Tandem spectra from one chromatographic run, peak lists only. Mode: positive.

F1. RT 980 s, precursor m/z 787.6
769.6 6
743.6 100
727.6 6
725.6 4
709.7 2
701.6 2
683.7 16
665.6 5
569.6 40
551.7 2
509.6 12
491.6 1

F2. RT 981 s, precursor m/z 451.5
433.5 100
423.4 4
415.4 23
405.5 6
393.4 4
391.4 3
389.4 3
387.6 3
381.4 7
379.5 9
377.4 8
375.5 4
373.4 3
363.3 8
361.4 6
353.5 4
349.4 3
347.5 3
345.2 3
343.4 3
337.3 3
335.4 10
333.4 3
321.4 4
317.4 3
309.3 5
307.4 3
293.4 3
291.4 3
289.3 3
277.4 3
269.3 5
255.2 3
251.3 12
237.2 5
195.0 3

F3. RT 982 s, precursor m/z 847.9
829.6 18
804.7 1
803.7 100
789.6 1
788.6 3
787.7 87
785.6 4
769.6 3
761.6 4
759.7 1
744.7 1
743.7 92
727.7 4
725.5 1
715.7 1
701.6 3
683.6 19
629.7 7
629.0 1
611.5 6
569.6 8
551.6 7
543.6 4
525.5 1
509.6 1

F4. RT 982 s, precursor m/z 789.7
771.6 100
745.7 53
729.6 5
727.6 27
711.6 7
703.7 2
685.7 9
667.6 9
609.5 1
571.6 7
570.7 2
553.6 3
535.6 3
511.6 1

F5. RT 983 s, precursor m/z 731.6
713.6 49
703.5 3
699.5 1
687.7 23
673.3 2
671.5 100
669.6 4
659.7 2
653.5 60
645.7 2
639.3 4
627.5 9
619.6 2
617.6 13
615.4 2
599.6 3
573.4 1
569.6 6
532.5 2
513.5 19
495.5 6
477.5 2
471.6 2
459.4 1
453.4 42
435.4 45
417.5 21
399.4 6
381.3 4
379.4 2
367.3 2
361.5 2
359.4 2
347.5 2
293.4 2
219.1 2

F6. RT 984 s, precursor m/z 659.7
659.7 7
645.8 1
644.5 1
642.5 23
641.5 100
630.8 3
629.6 6
627.6 2
623.7 13
616.6 14
615.7 25
602.6 7
601.6 67
599.5 5
597.4 3
585.6 3
583.4 1
581.8 2
571.6 1
570.7 1
569.5 20
543.6 4
528.7 2
527.4 3
525.6 2
509.5 3
497.4 2
491.5 2
465.7 2
457.4 6
431.5 4
422.8 1
409.6 2
373.3 2
274.6 1
225.0 3

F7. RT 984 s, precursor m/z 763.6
745.6 75
733.8 1
727.6 23
720.2 2
719.6 100
717.6 7
706.2 1
705.6 24
703.6 82
701.7 28
699.5 1
687.5 5
685.6 2
683.6 15
677.7 5
675.6 1
669.6 2
659.6 15
657.5 1
645.3 1
641.7 6
639.6 1
629.4 1
623.6 2
545.6 9
527.6 13
521.6 1
509.5 7
491.6 2
467.6 2
449.4 2

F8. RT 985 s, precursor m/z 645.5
639.9 5
628.4 3
627.6 43
616.8 5
615.6 17
609.7 3
601.7 6
587.5 10
585.6 100
585.0 7
573.9 4
567.5 50
544.6 2
541.5 4
531.6 8
520.6 4
513.6 6
495.4 15
494.3 4
483.6 3
466.6 2
453.5 41
449.2 3
446.3 4
435.5 30
417.6 29
399.5 19
381.6 4
379.3 5
363.4 3
309.5 5
307.5 7
291.3 2
271.2 3
269.4 2
201.2 5

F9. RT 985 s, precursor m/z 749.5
731.6 100
713.7 3
705.6 19
691.6 6
689.5 59
687.8 6
681.7 3
671.4 33
663.5 1
653.5 10
645.7 39
635.6 1
631.7 2
617.6 7
615.5 3
609.5 2
531.5 2
529.4 2
525.6 2
513.4 4
509.8 2
495.5 2
477.0 2
471.6 2
469.6 3
453.4 11
437.8 2
435.4 18
433.5 3
417.6 5
399.4 4
381.4 4
353.6 2
333.5 2
266.1 1
253.2 2

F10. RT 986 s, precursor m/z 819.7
801.6 5
775.7 100
759.6 15
757.7 2
733.6 3
715.6 42
701.6 2
697.7 1
657.5 2
655.7 5
643.6 1
595.6 1
571.6 3
553.6 8
511.6 1
493.7 3

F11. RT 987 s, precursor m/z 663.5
645.5 42
627.6 2
619.7 2
603.5 100
585.6 73
584.9 10
567.5 25
551.5 1
549.5 20
531.5 8
513.6 8
501.3 2
495.3 2
477.4 1
471.4 4
459.5 2
453.5 26
435.6 33
434.1 2
425.8 2
417.5 22
403.6 3
399.3 2
385.4 2
381.4 5
379.6 5
361.3 2
329.6 2
309.2 2
295.2 2
289.3 4
287.4 2
271.3 3
269.1 2
253.3 4
248.9 2

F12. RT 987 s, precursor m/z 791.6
773.5 100
771.7 1
763.6 1
755.6 2
747.6 40
745.9 1
733.6 3
731.8 5
729.6 30
727.7 2
713.6 4
705.6 2
687.7 5
687.1 2
685.8 2
669.8 6
668.9 3
611.6 2
573.6 2
572.8 1
555.7 3
554.6 1
537.6 3
536.8 1
535.9 1

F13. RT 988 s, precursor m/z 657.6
657.5 20
643.5 12
642.5 61
640.6 2
639.6 37
628.8 3
627.6 16
613.6 3
609.6 3
599.6 8
585.6 4
583.5 4
581.6 2
569.5 4
568.7 3
567.5 7
542.5 19
541.4 100
526.6 10
525.5 40
524.8 2
523.5 4
509.6 2
508.5 6
507.4 33
493.6 6
456.5 2
455.2 2
443.4 2
442.4 5
427.4 3
425.4 2
409.3 5
397.4 2
391.3 3
389.3 2

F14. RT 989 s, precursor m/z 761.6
743.5 25
742.1 1
731.9 1
725.5 3
717.5 87
715.5 3
703.7 100
701.6 68
699.7 6
685.5 2
683.6 1
675.6 4
673.5 1
659.6 2
657.6 13
639.7 1
543.6 13
525.5 10
507.7 1
495.5 1
485.6 1
453.2 1
417.5 2

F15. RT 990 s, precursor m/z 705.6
687.5 41
686.9 5
669.6 5
661.6 4
645.6 100
644.7 35
643.8 9
633.5 55
629.6 3
627.6 9
626.8 3
625.7 2
615.4 3
597.5 2
587.6 4
586.5 3
573.5 7
572.6 3
487.5 3
469.4 8
451.6 18
433.5 14
415.5 8
397.4 21
393.4 4
381.4 2
379.5 8
375.3 4
361.5 3
345.4 3
287.1 2
269.4 2
253.3 2
251.2 3
219.1 5
201.0 3

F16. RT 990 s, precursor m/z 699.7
684.6 2
681.6 2
669.6 2
640.7 3
639.6 100
621.6 2
581.6 3
567.6 2
551.6 4
549.5 20
491.5 4
490.5 1
489.4 36
475.4 2
474.5 1
471.6 3
459.5 1
431.3 3
417.3 1

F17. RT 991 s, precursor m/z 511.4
493.5 49
483.5 4
475.4 8
451.4 100
433.4 65
423.5 4
415.5 20
405.5 6
403.4 3
397.4 18
395.5 3
393.6 4
391.5 3
387.5 4
379.5 10
377.4 4
375.4 3
363.5 3
361.3 7
359.4 3
351.5 2
349.5 2
335.3 5
331.4 3
325.3 3
317.3 2
307.3 2
295.3 3
293.4 4
291.3 2
285.3 4
267.3 5
257.1 4
253.2 3
235.2 3
201.2 3

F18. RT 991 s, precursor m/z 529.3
511.5 100
510.9 17
499.7 3
493.5 25
487.7 3
483.4 3
475.4 2
469.6 24
468.9 6
451.5 54
441.6 3
433.4 30
429.4 4
423.4 3
415.5 10
411.3 2
403.5 4
397.4 36
395.3 2
393.4 3
379.4 9
377.5 2
363.5 2
361.4 2
353.4 3
349.5 2
335.3 2
284.3 2
283.3 2
281.4 2
275.3 2
267.9 4
255.3 2
239.3 2
227.2 3
219.3 2

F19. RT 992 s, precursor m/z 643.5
628.6 12
625.6 69
613.7 7
607.7 7
601.5 5
585.5 13
584.6 72
583.5 100
581.6 20
571.7 8
570.8 7
566.4 10
565.4 41
553.5 37
529.7 10
527.5 9
511.4 32
510.4 3
509.7 6
507.6 3
495.6 4
493.6 27
475.5 11
468.3 3
452.5 5
451.4 32
433.4 34
415.4 11
397.5 8
391.6 11
382.7 4
361.4 4
329.4 5
315.6 3
251.2 5
233.2 5

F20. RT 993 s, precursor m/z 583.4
565.4 22
555.6 7
547.5 5
537.5 4
523.5 7
513.6 18
495.5 12
451.5 77
450.5 12
449.4 4
433.5 100
423.4 5
415.5 30
405.6 11
397.5 4
387.4 6
381.4 4
377.4 6
373.5 4
363.4 4
359.4 3
345.3 3
335.3 5
333.2 3
331.5 3
319.1 4
317.4 4
311.4 3
309.4 3
307.4 4
305.3 5
293.3 4
291.2 5
289.3 3
279.3 4
277.2 4

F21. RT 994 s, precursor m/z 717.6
702.6 4
701.5 1
700.3 2
699.6 100
698.5 2
689.6 1
687.6 2
685.6 2
681.7 2
673.5 6
671.6 1
659.5 25
658.5 1
657.6 51
656.6 4
643.5 1
642.0 2
639.6 8
599.6 3
585.7 4
567.7 2
559.4 2
555.7 2
554.5 2
525.5 3
507.5 2
451.7 1
447.5 2
393.4 2

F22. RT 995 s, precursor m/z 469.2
451.6 100
433.6 32
432.9 9
425.3 4
423.6 4
415.5 10
399.6 3
397.4 18
395.4 17
381.3 10
379.4 11
377.3 3
363.5 11
361.4 6
355.4 5
353.3 14
350.5 3
349.4 4
345.4 3
343.4 4
337.4 5
335.4 9
333.3 4
327.3 3
317.3 4
287.3 4
277.4 3
269.3 6
255.1 3
254.0 7
253.2 5
251.2 4
249.2 4
237.5 3
227.1 3
183.0 4

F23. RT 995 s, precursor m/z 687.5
687.6 8
673.5 5
672.6 75
670.6 4
669.6 100
658.7 3
657.5 47
655.6 11
654.6 30
651.5 6
644.5 4
643.5 28
640.5 4
639.6 16
629.5 8
627.5 10
626.7 4
625.6 12
611.6 4
571.5 3
569.5 3
539.4 6
525.6 6
524.6 4
523.4 8
505.6 9
495.5 4
482.5 3
477.6 4
469.5 11
451.4 23
433.5 13
415.6 4
363.5 5
219.0 4
201.1 4

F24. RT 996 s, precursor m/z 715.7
701.6 28
700.6 100
698.6 5
697.6 42
686.6 12
685.6 47
682.6 3
672.6 8
671.6 22
658.6 4
657.5 23
656.6 5
655.6 24
654.8 2
653.4 3
640.7 3
638.5 2
637.6 5
625.5 3
623.6 3
611.5 3
597.7 2
597.0 2
595.7 2
583.6 6
553.6 2
552.6 3
551.5 5
539.4 5
533.5 4
525.3 3
524.6 3
523.6 5
497.5 4
437.4 2
267.2 3

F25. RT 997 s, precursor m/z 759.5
741.6 15
715.7 17
701.6 100
699.6 9
697.7 3
683.6 2
673.5 1
657.6 7
655.6 3
639.3 1
597.5 2
541.5 11
523.6 2
483.5 11
465.5 1

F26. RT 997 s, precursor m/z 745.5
727.6 84
709.7 10
703.6 2
702.6 2
701.6 100
685.6 57
684.9 4
683.6 7
667.7 20
667.1 3
659.7 4
649.5 3
641.6 21
631.5 4
623.6 4
611.7 2
585.6 2
569.6 1
527.5 19
526.5 2
509.6 17
491.5 8
467.5 4
449.6 17
431.5 14
413.5 9
411.5 2
403.5 2
395.4 4
393.5 2
387.5 2
377.2 1
375.5 3
351.5 2
333.4 2
315.5 1

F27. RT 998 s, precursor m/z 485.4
467.4 100
461.8 6
456.1 2
455.2 6
449.5 43
444.0 13
431.5 21
427.7 4
413.4 14
409.4 4
397.4 2
395.5 28
393.6 3
391.5 4
385.5 2
383.5 5
379.5 3
377.4 6
365.5 3
363.4 4
361.4 3
353.5 3
351.5 3
349.5 3
343.3 3
331.4 3
323.4 7
311.3 6
309.5 4
289.4 2
283.1 3
263.1 4
237.0 2
213.2 4
187.2 2
179.2 3

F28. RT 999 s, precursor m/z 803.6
785.5 99
767.5 1
759.6 97
745.7 2
743.6 16
741.6 51
725.6 2
717.7 3
701.5 2
699.6 23
687.6 1
685.5 3
681.7 5
671.3 2
641.6 3
639.6 2
585.6 100
567.6 41
552.7 2
525.4 3
507.5 2

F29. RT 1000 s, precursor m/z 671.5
653.5 27
641.6 2
635.6 3
627.7 16
581.6 2
567.7 2
563.5 7
549.6 2
513.4 2
453.5 98
435.4 100
417.5 15
407.5 3
399.4 3
397.5 2
379.4 3
375.5 3
365.5 2
361.3 3
347.3 3
345.4 2
339.4 2
321.2 2
319.4 2
309.1 2
295.3 2
291.3 2
279.5 2
271.3 2
267.4 2
253.2 5
247.2 2
237.4 2
218.9 6
213.3 2
201.1 9

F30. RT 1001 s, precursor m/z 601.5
583.5 97
565.5 10
543.6 2
541.5 7
529.4 6
523.6 5
511.4 8
469.4 51
451.6 100
433.4 59
415.5 16
411.5 3
405.5 2
397.5 16
393.4 8
381.5 6
379.4 12
377.3 3
375.4 3
365.3 3
363.4 4
361.4 6
349.4 2
347.4 6
335.4 6
329.3 3
327.3 2
325.3 5
319.4 3
317.3 3
309.4 5
307.3 7
291.3 3
277.4 2
267.3 2
239.0 2

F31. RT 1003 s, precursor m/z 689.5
671.5 100
653.6 6
645.7 11
643.8 2
631.5 4
629.3 2
627.6 5
617.6 6
601.6 2
527.7 4
489.4 2
471.5 18
453.4 68
435.6 54
435.0 7
417.4 16
399.5 13
383.4 5
381.4 9
379.6 2
368.9 2
365.5 5
363.6 6
349.3 2
347.4 3
345.4 2
341.4 2
337.5 3
295.3 3
289.3 3
271.3 5
269.4 4
253.2 7
251.2 3
219.1 14
201.1 5

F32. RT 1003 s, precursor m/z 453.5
435.4 100
425.4 7
417.6 22
407.4 4
399.4 4
393.3 3
383.5 5
381.5 8
379.4 4
365.5 11
363.4 5
351.5 4
347.4 6
345.4 3
339.5 3
337.5 5
321.4 3
319.4 3
311.5 3
295.2 2
293.3 3
291.4 3
275.2 3
271.3 10
257.3 3
253.2 10
251.2 3
247.3 3
237.3 3
211.2 3
201.1 4
197.2 3
187.1 3
169.1 3
159.1 3
145.0 3

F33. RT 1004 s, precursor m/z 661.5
643.5 63
625.6 24
607.6 58
602.6 8
601.5 98
589.5 5
583.5 43
565.5 11
547.6 12
529.5 73
511.4 100
493.5 37
492.9 5
475.4 9
469.4 18
451.6 94
433.5 76
415.5 32
413.4 5
405.4 7
397.4 11
395.5 5
393.5 4
381.5 4
379.4 5
377.3 5
363.3 4
361.4 4
359.4 8
351.4 4
335.5 4
317.4 4
307.4 7
275.3 4
267.3 4
257.2 6

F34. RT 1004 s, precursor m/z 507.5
507.5 100
490.5 1
489.6 53
487.4 1
479.2 1
477.3 2
471.5 1
464.4 1
463.5 1
449.3 3
447.6 3
440.5 1
439.5 29
437.5 1
433.5 3
426.4 1
418.6 2
417.2 5
404.4 2
399.5 3
387.3 5
385.7 1
381.5 1
375.5 1
353.5 2
346.4 3
345.4 33
327.3 2
321.3 2
293.0 1
269.3 1
246.1 1
227.4 1
203.0 13
201.1 3
185.0 2

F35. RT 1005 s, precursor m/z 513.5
495.6 70
477.4 11
469.3 3
453.5 100
435.4 80
417.5 18
407.6 9
399.4 16
397.5 4
395.4 5
381.3 30
379.5 3
375.5 3
365.5 4
363.5 6
355.5 4
351.5 3
339.3 5
337.3 3
329.1 3
327.4 5
315.3 4
311.4 3
309.2 3
291.3 2
287.1 4
285.3 4
273.2 4
269.2 3
267.3 5
255.3 3
247.2 2
243.3 3
241.3 4
237.3 2
213.2 2

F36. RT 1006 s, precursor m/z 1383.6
1365.8 15
1364.8 17
1338.5 2
1324.4 1
1323.0 8
1294.6 16
1293.0 17
1278.8 3
1220.5 6
1187.9 2
1182.4 7
1119.0 4
1081.6 10
898.3 6
834.2 5
788.0 20
746.0 5
733.7 11
725.7 2
704.8 65
703.6 70
702.6 72
701.6 100
690.6 5
644.6 8
643.6 10
642.4 24
639.7 7

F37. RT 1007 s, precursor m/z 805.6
787.6 67
786.6 5
769.6 4
761.6 100
760.8 16
747.7 1
745.6 24
744.7 2
743.5 42
727.6 8
725.7 2
719.5 4
717.7 3
709.8 2
701.6 25
700.6 2
689.6 2
687.4 2
683.6 8
669.6 3
659.6 1
657.7 2
651.6 1
643.5 1
641.5 2
625.5 3
587.7 11
586.5 1
569.6 16
568.4 1
551.5 2
527.5 2
525.6 2
509.6 3
491.6 2

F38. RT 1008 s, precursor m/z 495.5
477.5 19
463.4 2
453.1 5
437.4 7
435.4 100
417.5 42
407.4 2
393.6 5
391.4 3
389.7 2
381.2 9
379.5 2
375.4 5
363.4 7
361.4 11
351.4 7
345.5 4
337.4 4
325.3 2
319.3 6
311.4 5
309.2 2
295.4 4
293.4 2
269.4 3
267.3 7
261.1 3
255.3 2
253.2 6
251.4 2
215.0 2
213.2 4
211.3 3
209.0 2
201.1 10
173.2 3

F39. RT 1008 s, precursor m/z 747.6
729.7 98
728.6 24
711.6 6
705.6 7
704.7 41
703.7 100
702.9 12
689.5 2
687.8 86
687.2 29
685.7 13
684.9 6
671.5 4
669.4 60
661.6 3
651.5 8
643.7 13
633.4 14
625.6 3
529.6 21
528.9 3
511.6 10
510.6 4
493.6 7
492.9 5
469.4 10
451.5 24
433.5 21
415.5 11
405.6 2
397.4 6
379.5 3
377.4 3
367.4 3
267.4 3
219.1 2

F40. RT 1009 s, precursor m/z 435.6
417.5 100
407.6 12
399.5 15
389.5 10
379.5 8
365.5 18
363.4 10
361.5 8
353.2 7
351.4 8
349.3 10
347.4 8
337.3 12
333.4 9
323.4 7
321.4 10
319.3 11
311.3 9
309.5 9
305.3 6
293.3 9
291.3 7
281.3 7
279.4 9
277.3 6
267.3 7
249.3 6
239.2 11
237.2 7
223.1 6
213.2 6
201.2 6
199.3 12
197.2 6
187.1 8
185.2 7

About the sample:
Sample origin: Actaea racemosa
MS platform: LTQ XL
This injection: material: seed extract
Study: Analysis of botanicals and botanical supplements by LC-MS/MS-based molecular networking: approaches for annotating plant metabolites and authentication
Accession: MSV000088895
